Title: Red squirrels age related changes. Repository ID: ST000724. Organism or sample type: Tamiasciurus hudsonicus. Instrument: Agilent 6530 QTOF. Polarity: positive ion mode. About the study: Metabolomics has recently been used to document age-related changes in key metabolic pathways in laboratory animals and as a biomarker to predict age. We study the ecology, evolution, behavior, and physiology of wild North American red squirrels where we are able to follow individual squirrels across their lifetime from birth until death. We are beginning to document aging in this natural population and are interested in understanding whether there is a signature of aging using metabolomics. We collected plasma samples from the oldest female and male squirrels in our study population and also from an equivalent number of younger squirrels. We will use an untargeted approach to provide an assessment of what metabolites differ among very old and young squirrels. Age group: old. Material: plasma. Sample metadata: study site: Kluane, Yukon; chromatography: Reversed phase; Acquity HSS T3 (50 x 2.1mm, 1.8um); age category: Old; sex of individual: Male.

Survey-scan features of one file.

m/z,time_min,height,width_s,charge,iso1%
128.019,0.50,9.9e3,3,-,-
167.013,0.50,5.1e3,4,-,-
126.986,0.50,3.8e3,2,-,-
160.994,0.50,3.5e3,3,-,-
143.001,0.50,3.3e3,3,-,-
99.980,0.50,3.1e3,3,-,-
224.990,0.51,1.5e4,3,-,-
114.988,0.51,1.0e4,3,-,-
182.967,0.51,9.2e3,2,-,-
68.983,0.51,8.0e3,4,-,-
142.034,0.51,7.6e3,3,-,-
66.019,0.51,7.5e3,4,-,-
141.006,0.51,6.1e3,4,-,-
239.967,0.51,5.1e3,3,-,-
198.940,0.51,4.7e3,3,-,-
156.015,0.51,4.0e3,3,-,-
225.988,0.52,1.5e4,3,-,-
146.165,0.53,1.4e4,4,-,-
116.072,0.53,1.2e4,3,-,-
115.086,0.53,7.5e3,2,-,-
250.951,0.53,5.4e3,2,-,-
203.223,0.53,4.1e3,3,1,17
204.957,0.54,1.5e4,3,-,-
64.016,0.54,1.2e4,2,-,-
386.926,0.54,3.9e3,2,-,-
408.921,0.54,2.0e4,2,1,21
340.933,0.54,1.2e4,2,1,19
544.897,0.54,1.0e4,2,-,-
612.884,0.54,1.0e4,2,-,-
476.908,0.54,1.0e4,2,-,-
680.871,0.54,9.9e3,2,-,-
748.860,0.54,9.5e3,2,-,-
884.834,0.54,7.9e3,2,-,-
155.079,0.54,7.3e3,3,-,-
313.037,0.54,6.7e3,3,-,-
169.095,0.54,6.5e3,4,-,-
288.923,0.54,3.9e3,2,-,-
424.898,0.54,3.6e3,3,-,-
327.052,0.55,7.6e3,3,-,-
378.902,0.55,6.4e3,2,-,-
446.888,0.55,5.9e3,2,-,-
106.951,0.55,4.1e3,3,-,-
531.014,0.55,3.6e3,2,-,-
514.878,0.55,3.2e3,2,-,-
504.859,0.56,1.9e4,2,-,-
300.897,0.56,1.9e4,2,-,-
164.921,0.56,1.9e4,2,-,-
436.871,0.56,1.8e4,2,-,-
174.939,0.56,3.6e3,3,-,-
177.061,0.57,8.5e3,4,-,-
82.945,0.58,1.9e4,4,-,-
402.825,0.58,6.9e3,2,-,-
274.881,0.58,5.5e3,3,-,-
470.811,0.58,4.2e3,2,-,-
468.816,0.58,4.2e3,2,-,-
276.879,0.58,3.0e3,3,-,-
208.891,0.59,1.7e4,3,-,-
196.865,0.59,8.6e3,3,-,-
264.853,0.59,7.1e3,3,-,-
392.796,0.59,5.7e3,3,-,-
382.767,0.59,5.6e3,3,-,-
440.725,0.59,4.5e3,3,-,-
324.809,0.59,4.4e3,2,-,-
450.754,0.59,4.3e3,3,-,-
140.903,0.59,4.3e3,3,-,-
334.836,0.59,4.0e3,4,-,-
508.714,0.59,3.7e3,3,-,-
256.821,0.59,7.8e3,3,-,-
254.823,0.59,7.4e3,3,-,-
198.862,0.59,6.5e3,3,-,-
197.101,0.59,5.1e3,3,-,-
258.818,0.59,4.3e3,3,-,-
442.724,0.59,3.4e3,2,-,-
384.764,0.59,3.1e3,2,-,-
380.769,0.59,3.1e3,3,-,-
348.080,0.60,1.7e4,2,-,-
96.922,0.60,4.5e3,3,-,-
460.779,0.61,3.2e3,2,-,-
143.031,0.64,3.3e3,3,-,-
176.082,0.64,1.9e4,3,-,-
318.947,0.64,1.7e4,3,-,-
120.045,0.64,1.6e4,2,-,-
196.842,0.64,1.4e4,2,-,-
198.839,0.64,1.4e4,2,-,-
320.944,0.64,1.3e4,2,-,-
376.906,0.64,1.1e4,2,-,-
256.797,0.64,1.0e4,2,-,-
378.904,0.64,1.0e4,2,-,-
316.090,0.64,9.5e3,2,-,-
494.824,0.64,8.4e3,3,-,-
175.035,0.64,6.7e3,3,-,-
372.716,0.64,5.7e3,2,-,-
496.821,0.64,5.3e3,2,-,-
314.758,0.64,4.7e3,2,-,-
74.042,0.64,4.5e3,3,-,-
380.900,0.64,3.9e3,2,-,-
102.036,0.64,3.5e3,4,-,-
59.056,0.64,3.3e3,2,-,-
316.754,0.64,3.0e3,2,-,-
181.007,0.65,1.8e4,4,-,-
